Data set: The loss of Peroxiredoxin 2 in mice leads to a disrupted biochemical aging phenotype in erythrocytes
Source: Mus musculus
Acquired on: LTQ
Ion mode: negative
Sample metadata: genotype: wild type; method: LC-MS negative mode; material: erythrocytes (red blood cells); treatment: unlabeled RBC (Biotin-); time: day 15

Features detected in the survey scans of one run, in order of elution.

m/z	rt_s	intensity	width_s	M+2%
272.8	12	1.4e3	16	-
216.8	16	1.5e3	4	-
202.2	19	1.4e3	4	-
294.5	19	1.4e3	6	-
120.3	20	2.8e3	36	-
257.2	21	1.5e3	7	-
156.3	22	2.2e3	9	-
244.3	23	1.5e3	8	-
242.2	23	1.5e3	9	-
222.7	25	2.7e3	2	-
270.5	26	1.5e3	12	-
316.4	27	1.4e3	5	-
195.0	30	5.0e3	6	-
287.0	32	3.4e3	4	-
342.9	32	3.1e3	2	-
442.9	32	1.5e3	3	-
552.9	32	1.4e3	3	-
324.9	33	2.3e3	5	-
223.0	33	2.3e3	7	-
309.0	33	3.4e3	3	-
604.8	33	2.9e3	2	-
805.1	33	2.4e3	2	-
448.8	33	1.3e3	2	-
169.1	33	1.0e4	4	-
450.3	33	3.7e3	4	-
303.1	33	1.5e3	3	-
432.8	34	5.5e3	2	-
285.1	34	4.8e3	4	-
426.1	34	3.9e3	3	-
154.1	34	3.2e3	5	-
456.8	34	3.0e3	2	-
358.9	34	2.6e3	2	-
422.1	34	2.5e3	3	-
291.1	34	2.1e3	3	-
483.0	34	1.6e3	3	-
167.1	34	1.3e4	2	-
284.7	34	8.0e3	4	-
371.0	34	7.5e3	2	16
522.1	34	5.9e3	4	-
275.1	34	5.2e3	4	-
353.0	34	5.0e3	2	-
579.0	34	4.0e3	3	-
376.9	34	3.8e3	2	-
286.0	34	2.0e3	2	-
216.2	34	1.6e3	2	-
354.2	35	1.5e4	6	-
338.1	35	6.6e3	4	-
187.1	35	4.2e3	7	-
210.2	35	2.1e3	4	-
358.2	35	2.0e3	3	-
380.7	36	1.3e4	2	-
478.5	36	6.6e3	3	-
683.7	36	4.8e3	3	-
436.8	36	4.4e3	2	-
288.4	36	4.1e3	3	-
557.9	36	2.7e3	3	-
446.9	36	2.6e3	5	-
464.0	36	2.6e3	3	-
372.8	36	2.0e3	3	-
717.6	36	1.9e3	3	-
259.1	36	1.5e4	4	15
484.7	36	9.4e3	2	-
552.5	36	8.5e3	2	-
243.1	36	6.3e3	4	-
576.5	36	5.4e3	2	-
582.6	36	5.2e3	2	-
533.6	36	4.4e3	2	-
781.4	36	2.7e3	2	-
470.6	36	2.4e3	2	-
315.0	36	2.1e3	3	-
401.0	36	2.0e3	2	-
510.8	36	1.8e3	3	-
530.0	36	1.6e3	2	-
523.1	36	1.5e3	4	-
220.6	36	1.5e3	2	-
823.0	36	1.4e3	3	-
701.6	36	1.4e4	2	-
562.4	36	1.3e4	2	-
289.1	36	1.3e4	4	-
386.9	36	9.5e3	3	-
176.8	36	8.0e3	3	-
402.7	36	7.8e3	3	-
660.4	36	6.8e3	2	-
549.8	36	5.1e3	3	-
799.1	36	4.5e3	3	-
548.9	36	4.1e3	2	-
500.5	36	3.7e3	3	-
260.5	36	3.2e3	4	-
791.0	36	2.6e3	1	-
156.2	36	2.2e3	8	-
877.8	36	1.9e3	3	-
674.8	36	1.8e3	3	-
423.1	36	1.6e3	3	-
529.3	36	1.6e3	3	-
330.6	36	1.6e3	5	-
778.2	36	1.5e3	2	-
718.6	36	1.5e3	2	-
580.2	36	1.4e3	3	-
742.1	36	1.4e3	3	-
103.2	37	1.4e4	3	-
